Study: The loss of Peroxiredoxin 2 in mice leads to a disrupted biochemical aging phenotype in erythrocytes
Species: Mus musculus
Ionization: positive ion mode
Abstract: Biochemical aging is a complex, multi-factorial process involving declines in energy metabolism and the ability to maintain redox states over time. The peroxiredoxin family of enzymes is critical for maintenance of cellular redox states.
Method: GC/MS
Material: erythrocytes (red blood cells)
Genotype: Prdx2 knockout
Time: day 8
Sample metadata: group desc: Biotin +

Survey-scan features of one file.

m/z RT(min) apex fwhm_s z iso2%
82.5 6.90 6.6e4 2 - -
113.1 6.91 2.3e5 2 - -
133.1 6.91 1.7e5 1 1 -
58.9 6.91 1.3e5 3 - -
257.3 6.91 1.1e5 1 - -
146.1 6.91 1.1e5 2 - -
98.2 6.91 8.4e4 1 - -
149.1 6.91 7.8e4 3 1 -
213.2 6.91 7.2e4 1 - -
86.2 6.91 7.1e4 2 - -
132.1 6.91 6.6e4 2 - -
129.2 6.91 6.6e4 2 - -
193.1 6.91 6.2e4 2 - -
182.3 6.91 6.1e4 1 - -
85.2 6.91 6.1e4 1 - -
59.1 6.91 1.7e5 2 - -
58.1 6.91 1.4e5 1 - -
239.3 6.91 1.2e5 1 - -
75.9 6.91 1.1e5 2 - -
70.0 6.91 8.7e4 2 - -
71.3 6.91 8.5e4 3 - -
99.2 6.91 8.4e4 2 - -
167.1 6.91 8.3e4 1 - -
130.4 6.91 5.8e4 2 - -
56.1 6.92 6.0e4 1 - -
169.1 6.92 5.8e4 1 - -
68.4 6.92 5.8e4 2 - -
76.2 6.93 1.0e5 3 - -
117.1 6.93 8.2e4 1 - -
133.1 6.94 8.5e4 1 - -
188.6 6.94 7.5e4 1 - -
215.1 6.94 6.5e4 1 - -
221.1 6.95 1.6e5 1 - -
198.1 6.95 8.1e4 1 - -
205.2 6.95 7.1e4 2 - -
146.6 6.96 9.6e4 2 - -
193.1 6.96 6.6e4 5 - -
96.1 6.96 5.8e4 4 - -
130.7 6.97 6.5e4 1 - -
191.1 6.99 9.8e4 4 - -
69.3 6.99 6.7e4 4 - -
206.5 7.00 1.0e5 3 - -
149.2 7.03 9.8e4 2 - -
281.3 7.03 7.5e4 4 - -
126.0 7.03 2.0e5 2 1 7
117.0 7.03 1.4e5 1 1 25
100.1 7.03 1.4e5 1 - -
172.1 7.03 1.4e5 1 1 -
98.1 7.03 8.4e4 1 - -
70.1 7.03 8.4e4 2 - -
115.2 7.03 7.2e4 1 - -
131.1 7.03 7.2e4 1 - -
188.2 7.03 7.0e4 2 - -
116.1 7.03 6.6e4 2 - -
130.2 7.03 6.5e4 2 - -
169.9 7.03 5.9e4 2 - -
58.1 7.04 1.5e5 2 - -
71.2 7.04 6.5e4 2 - -
125.4 7.04 6.3e4 2 - -
148.2 7.05 8.8e4 4 - -
59.1 7.05 6.4e4 2 - -
205.2 7.05 6.0e4 1 - -
145.9 7.06 6.0e4 5 - -
99.2 7.08 9.4e4 1 - -
98.0 7.08 6.7e4 2 - -
155.3 7.08 6.0e4 2 - -
56.2 7.09 1.2e5 2 - -
120.1 7.09 8.7e4 2 - -
96.2 7.10 1.6e5 2 - -
71.2 7.10 6.8e4 2 - -
57.2 7.10 8.9e4 2 - -
117.1 7.10 2.3e5 1 - -
74.1 7.10 1.8e5 2 - -
100.1 7.10 1.3e5 2 - -
291.3 7.10 1.2e5 1 - -
146.3 7.10 9.9e4 2 - -
133.0 7.10 9.1e4 2 - -
101.0 7.10 7.1e4 1 - -
118.1 7.10 7.0e4 1 - -
189.2 7.10 6.9e4 2 - -
86.2 7.10 6.9e4 1 - -
217.6 7.10 6.7e4 2 - -
292.2 7.10 6.6e4 1 - -
206.5 7.11 1.2e5 3 - -
76.1 7.11 9.5e4 6 - -
128.1 7.11 8.5e4 2 - -
280.7 7.11 6.2e4 2 - -
221.1 7.11 1.3e5 2 1 -
59.1 7.11 8.5e4 2 - -
282.2 7.12 5.9e4 3 - -
188.2 7.14 6.5e4 5 - -
190.9 7.14 1.0e5 2 - -
68.7 7.14 7.7e4 2 - -
189.1 7.17 6.1e4 1 - -
206.3 7.17 9.6e4 2 - -
146.4 7.17 7.6e4 2 - -
74.3 7.18 8.5e4 1 - -
209.2 7.18 8.1e4 3 - -
96.3 7.19 6.7e4 2 - -
205.3 7.20 5.8e4 2 - -
72.6 7.22 1.2e5 2 - -
69.0 7.22 8.8e4 11 - -
192.1 7.22 6.6e4 1 - -
149.0 7.23 5.7e4 4 - -
206.0 7.23 8.5e4 2 - -
146.6 7.24 1.0e5 2 - -
96.4 7.25 5.9e4 1 - -
133.0 7.25 7.9e4 6 - -
96.0 7.27 5.8e4 4 - -
146.2 7.29 6.5e4 3 - -
114.2 7.32 9.5e4 1 - -
148.1 7.32 8.7e4 6 - -
270.1 7.32 7.2e4 1 - -
269.1 7.32 1.0e5 1 - -
149.1 7.33 7.4e4 2 - -
76.6 7.33 1.2e5 2 - -
191.1 7.33 8.4e4 3 - -
281.3 7.36 9.7e4 5 - -
206.4 7.38 9.9e4 2 - -
244.3 7.38 7.9e4 1 - -
147.9 7.39 7.8e4 1 - -
68.3 7.40 7.7e4 2 - -
59.1 7.40 6.7e4 2 - -
77.1 7.40 1.8e5 6 - -
281.1 7.40 9.4e4 9 - -
95.9 7.40 7.0e4 5 - -
125.0 7.41 2.2e5 2 - -
56.1 7.41 1.8e5 1 - -
72.2 7.41 1.5e5 1 - -
123.9 7.41 9.1e4 1 - -
96.2 7.41 8.3e4 2 - -
70.1 7.41 7.4e4 2 - -
205.4 7.41 7.4e4 2 - -
82.2 7.41 6.7e4 2 - -
69.1 7.41 1.1e5 2 - -
124.4 7.41 5.9e4 2 - -
120.1 7.42 8.1e4 1 - -
208.1 7.43 1.5e5 2 - -
146.2 7.43 7.3e4 2 - -
145.6 7.44 6.1e4 2 - -
133.0 7.45 7.0e4 4 - -
209.2 7.45 8.1e4 3 - -
132.5 7.49 6.1e4 2 - -
209.2 7.49 1.0e5 1 - -
100.2 7.50 5.9e4 2 - -
131.0 7.51 7.5e4 5 - -
205.4 7.51 7.0e4 2 - -
71.9 7.52 6.4e4 3 - -
115.0 7.52 1.0e5 2 1 -
133.0 7.52 7.7e4 4 - -
71.1 7.52 5.8e4 1 - -
149.1 7.53 6.4e4 5 - -
146.8 7.57 2.1e5 2 - -
188.2 7.59 5.9e4 2 - -
74.1 7.61 8.8e4 4 - -
76.7 7.61 8.7e4 2 - -
299.2 7.63 6.4e4 1 - -
96.0 7.63 1.1e5 1 - -
209.2 7.64 1.1e5 2 1 20
145.9 7.66 1.3e5 2 - -
74.1 7.66 9.3e4 6 - -
187.9 7.66 8.4e4 2 - -
174.3 7.66 6.6e4 1 - -
70.1 7.66 1.2e5 1 - -
229.3 7.66 9.2e4 1 - -
188.2 7.66 7.6e4 3 - -
230.2 7.67 1.9e5 1 - -
192.2 7.67 7.8e4 3 - -
76.0 7.68 1.0e5 3 - -
163.2 7.69 9.3e4 1 - -
133.1 7.69 9.9e4 5 - -
282.1 7.69 6.1e4 1 - -
162.9 7.69 1.1e5 2 - -
71.1 7.74 2.2e5 2 - -
58.1 7.74 8.8e4 2 - -
70.0 7.74 6.6e4 1 - -
72.2 7.74 2.7e5 1 - -
281.1 7.75 2.4e5 2 1 -
120.2 7.76 5.9e4 2 - -
170.1 7.76 5.7e4 1 - -
206.6 7.78 1.5e5 6 - -
156.2 7.78 9.8e4 1 - -
192.2 7.81 6.1e4 2 - -
151.2 7.81 2.3e5 1 1 -
146.3 7.81 1.3e5 3 - -
150.3 7.81 1.0e5 1 - -
265.2 7.81 8.1e4 3 - -
131.3 7.81 6.6e4 4 - -
131.1 7.81 7.1e4 3 - -
145.5 7.81 6.6e4 3 - -
71.2 7.81 6.0e4 2 - -
66.1 7.82 9.5e4 2 - -
89.2 7.82 2.0e5 2 - -
51.1 7.82 9.9e4 2 - -
149.1 7.82 8.0e4 3 - -
115.9 7.82 7.9e4 2 - -
120.1 7.82 6.2e4 2 - -
133.1 7.83 2.6e5 2 - -
79.1 7.83 2.0e5 2 1 14
282.1 7.83 2.0e5 1 - -
